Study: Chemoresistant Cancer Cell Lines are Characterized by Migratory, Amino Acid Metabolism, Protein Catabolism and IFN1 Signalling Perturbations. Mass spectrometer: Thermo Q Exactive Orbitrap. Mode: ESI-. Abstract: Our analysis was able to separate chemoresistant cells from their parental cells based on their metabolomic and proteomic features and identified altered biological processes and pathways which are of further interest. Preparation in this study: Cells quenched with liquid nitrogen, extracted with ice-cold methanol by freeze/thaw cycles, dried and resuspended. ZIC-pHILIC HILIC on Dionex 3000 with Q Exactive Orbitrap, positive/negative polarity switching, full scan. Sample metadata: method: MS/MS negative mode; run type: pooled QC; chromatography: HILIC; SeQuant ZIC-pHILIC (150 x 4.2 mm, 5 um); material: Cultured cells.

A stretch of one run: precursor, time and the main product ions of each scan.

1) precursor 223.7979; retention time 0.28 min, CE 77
123.902 999
125.900 985
223.798 68
83.050 45
134.865 36
132.868 17
126.903 16
81.034 14
124.905 12
92.069 11

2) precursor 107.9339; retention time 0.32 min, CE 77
107.934 999
103.920 34
64.510 32
81.813 31
78.398 30
52.412 29

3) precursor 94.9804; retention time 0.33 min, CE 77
76.970 999
94.980 455
75.962 59
77.969 53
59.967 36

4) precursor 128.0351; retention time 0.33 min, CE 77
128.035 999
85.029 282
92.066 177

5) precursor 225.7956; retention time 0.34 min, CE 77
125.900 999
123.902 290
127.897 242
83.050 74
225.795 63
81.034 46
126.903 21
134.865 20
136.862 20
92.067 17
124.906 10

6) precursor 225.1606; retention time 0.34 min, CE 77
125.900 999
123.902 589
127.897 136
83.050 46
134.865 26
81.034 25
225.160 20
124.905 13

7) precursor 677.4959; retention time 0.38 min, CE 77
92.070 999
92.064 633
83.050 614
81.035 545
114.936 529
82.954 438
514.062 383
225.159 371
116.934 338
129.096 331
362.882 327
204.775 327
229.825 322
334.050 321

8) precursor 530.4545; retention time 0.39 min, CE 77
132.868 999
134.865 879
82.954 278
162.897 166
433.884 165
138.948 157
52.074 146
261.847 146
133.096 140
91.110 126

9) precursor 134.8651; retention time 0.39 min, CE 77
134.865 999
92.068 13

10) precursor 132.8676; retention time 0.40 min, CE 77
132.868 999
81.007 6

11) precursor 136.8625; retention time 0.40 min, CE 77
136.862 999

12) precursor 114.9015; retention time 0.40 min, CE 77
114.901 999
77.877 7

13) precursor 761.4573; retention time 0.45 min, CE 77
82.954 999
66.959 181
92.065 60
92.071 29
755.652 16

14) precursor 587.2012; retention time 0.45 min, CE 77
134.865 999
92.067 404
132.867 189
114.936 134
116.934 89
391.276 75
68.040 74
369.446 69
305.896 69
205.866 64
196.967 63

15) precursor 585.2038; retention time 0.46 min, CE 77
132.868 999
114.936 289
116.934 276
448.273 79
134.865 73
561.003 69
50.971 51

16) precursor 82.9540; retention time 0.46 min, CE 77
82.954 999
66.959 291

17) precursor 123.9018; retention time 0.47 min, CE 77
123.902 999
82.954 27
84.951 11
61.988 6

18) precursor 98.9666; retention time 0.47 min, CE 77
82.954 999
60.993 290
80.923 140
66.959 34
92.068 33

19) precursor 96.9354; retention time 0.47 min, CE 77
96.935 999
60.993 266
78.925 133
78.959 34
92.067 24
77.970 16

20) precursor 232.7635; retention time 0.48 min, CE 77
134.865 999
132.868 680
92.068 29
177.948 15
132.035 13
207.824 11
94.073 11
95.892 10

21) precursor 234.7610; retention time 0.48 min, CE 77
134.865 999
136.862 460
132.868 153
234.761 17

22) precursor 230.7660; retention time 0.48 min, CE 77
132.868 999
134.865 23
230.766 10

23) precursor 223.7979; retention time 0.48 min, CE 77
125.899 999
123.902 993
223.798 87
83.050 45
134.865 40
81.034 25
124.905 24
92.069 18
132.867 12

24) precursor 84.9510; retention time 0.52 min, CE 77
84.951 999
68.956 307
52.961 10

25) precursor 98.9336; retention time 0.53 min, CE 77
98.934 999
82.954 618
60.993 215
80.923 91
92.068 26
66.959 19
93.955 13
79.990 13

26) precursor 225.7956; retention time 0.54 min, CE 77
125.900 999
127.897 254
123.902 230
83.050 64
225.796 41
81.034 26
134.865 23
126.904 18
124.905 17
92.067 16
136.862 11

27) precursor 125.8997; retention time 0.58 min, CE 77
125.900 999
84.951 10
116.898 8

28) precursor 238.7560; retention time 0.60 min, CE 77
136.863 999
138.860 677
92.066 18
57.988 10

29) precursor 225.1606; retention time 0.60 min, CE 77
125.899 999
123.902 584
127.897 157
83.050 50
81.035 34
134.865 29
225.161 21
92.069 13
136.863 12
207.150 10

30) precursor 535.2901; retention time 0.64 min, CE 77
82.954 999
66.959 220
92.067 32
134.865 17
84.951 12
136.863 12

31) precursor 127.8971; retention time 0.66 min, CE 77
127.897 999
85.029 85
121.868 22

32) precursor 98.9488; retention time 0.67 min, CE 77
98.949 999
82.954 506
60.993 222
80.923 103
91.939 19
92.066 19
66.959 18
65.912 10
55.035 10

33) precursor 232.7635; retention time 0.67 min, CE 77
134.865 999
132.868 702
92.066 47
232.763 28
141.091 15
59.076 12

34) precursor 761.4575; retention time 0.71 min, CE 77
82.954 999
66.959 192
92.067 104
84.951 22
77.942 18
314.322 16
180.880 16
270.280 15

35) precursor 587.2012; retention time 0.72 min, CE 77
134.865 999
92.069 283
114.936 136
132.868 129
116.934 110
500.585 75
117.948 70

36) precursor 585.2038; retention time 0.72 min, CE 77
132.868 999
114.936 233
116.934 187
426.901 62
290.884 57
463.074 56
228.797 54
57.932 48
52.040 46
146.079 45

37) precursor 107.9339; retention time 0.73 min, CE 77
107.934 999
103.920 47
67.335 29
77.592 27
55.721 25

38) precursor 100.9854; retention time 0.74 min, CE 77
84.951 999
56.995 430
60.993 409
92.068 135
61.988 67

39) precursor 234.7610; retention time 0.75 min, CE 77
134.865 999
136.863 490
132.868 195
92.067 20
234.762 16

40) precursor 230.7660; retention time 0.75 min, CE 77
132.868 999
134.865 27
230.766 13

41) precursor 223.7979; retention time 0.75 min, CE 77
123.902 999
125.899 970
223.798 74
83.050 46
134.865 32
81.034 27
124.905 22
132.867 20
92.064 13
92.069 12

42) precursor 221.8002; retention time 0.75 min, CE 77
123.902 999
221.800 36
132.868 27

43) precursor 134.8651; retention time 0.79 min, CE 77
134.865 999

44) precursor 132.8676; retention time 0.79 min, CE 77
132.868 999
92.066 8
104.992 5

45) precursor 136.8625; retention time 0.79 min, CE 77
136.863 999
92.067 7

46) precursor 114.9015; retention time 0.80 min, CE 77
114.901 999
92.067 16
97.931 8
110.112 8

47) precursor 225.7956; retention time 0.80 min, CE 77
125.900 999
123.902 256
127.897 236
225.795 53
83.050 46
81.034 44
92.068 34
126.904 22
134.865 16
207.150 16
136.863 12
77.103 11

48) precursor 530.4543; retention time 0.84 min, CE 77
134.865 999
132.868 823
156.048 196
82.954 174
136.863 155
276.092 148
75.073 134
57.004 129
310.210 128
298.128 125
314.303 123

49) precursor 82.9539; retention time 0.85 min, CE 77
82.954 999
66.959 283

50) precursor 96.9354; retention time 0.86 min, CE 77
96.935 999
60.993 242
78.925 134
78.959 34
77.969 23
78.967 16

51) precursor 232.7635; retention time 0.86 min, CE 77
134.865 999
132.868 713
92.070 19
74.929 12
228.210 11

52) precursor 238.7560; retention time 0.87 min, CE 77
136.863 999
138.860 677
238.756 31
92.068 28
226.954 15
176.830 14
79.952 13
81.107 13

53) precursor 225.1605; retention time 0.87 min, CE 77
125.900 999
123.902 538
127.897 148
83.050 60
134.865 29
225.160 28
81.034 22
92.066 11

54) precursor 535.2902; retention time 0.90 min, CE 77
82.954 999
66.959 213
92.066 28
134.865 12
136.863 10

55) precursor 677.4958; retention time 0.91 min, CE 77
81.035 999
83.050 999
225.161 696
602.370 539
309.217 495
141.971 492
147.077 487
87.916 481
59.900 411

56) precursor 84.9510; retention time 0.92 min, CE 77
84.951 999
68.956 299
52.961 13

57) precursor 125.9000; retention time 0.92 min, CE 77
125.899 999
97.951 6

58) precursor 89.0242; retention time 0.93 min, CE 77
89.024 999
71.014 34
51.894 15

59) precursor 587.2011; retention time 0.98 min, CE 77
134.865 999
92.066 258
132.868 140
116.934 107
192.156 65
189.153 60
379.654 57

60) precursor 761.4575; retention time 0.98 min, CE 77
82.954 999
66.959 211
92.070 62
92.064 43
177.144 21
145.029 19
302.778 18
221.037 17
183.151 17

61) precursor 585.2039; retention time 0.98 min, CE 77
132.867 999
114.936 225
116.934 178
205.867 96
134.865 79
214.831 58
58.923 50

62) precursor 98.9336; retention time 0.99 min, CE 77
98.934 999
82.954 355
60.993 186
80.923 97
66.959 15
92.068 12
55.026 11

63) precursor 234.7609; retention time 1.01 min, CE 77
134.865 999
136.863 478
132.868 164
92.070 15
92.065 14
113.089 12
92.035 11
65.021 11

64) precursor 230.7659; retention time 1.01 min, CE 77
132.868 999
134.865 30
230.766 12

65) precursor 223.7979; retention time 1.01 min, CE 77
123.902 999
125.900 932
223.798 75
83.050 55
81.034 26
134.865 26
124.905 20
92.067 19
132.868 17
126.903 14

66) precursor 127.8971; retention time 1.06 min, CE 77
127.897 999
85.029 70
104.955 27

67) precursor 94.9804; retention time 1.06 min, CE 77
76.970 999
94.980 491
77.969 58
75.962 57
59.967 45
92.067 20

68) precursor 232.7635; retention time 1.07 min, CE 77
134.865 999
132.868 753
92.070 25
126.888 16
79.996 14

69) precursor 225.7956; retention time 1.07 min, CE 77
125.899 999
123.902 280
127.897 268
83.050 65
225.796 62
81.034 35
126.903 24
136.862 19
124.905 16
134.865 13
92.067 13
207.149 13

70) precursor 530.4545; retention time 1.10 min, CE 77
134.865 999
132.867 539
136.863 237
110.982 98
358.949 96
128.075 84
57.015 78
54.896 76

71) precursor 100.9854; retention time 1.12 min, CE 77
84.951 999
56.996 594
60.993 425
61.988 144
55.918 60

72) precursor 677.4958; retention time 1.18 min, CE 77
81.034 999
83.050 599
82.954 457
225.159 418
270.739 307
90.980 288

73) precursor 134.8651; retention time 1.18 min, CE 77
134.865 999
71.901 5

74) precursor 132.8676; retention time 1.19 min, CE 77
132.868 999
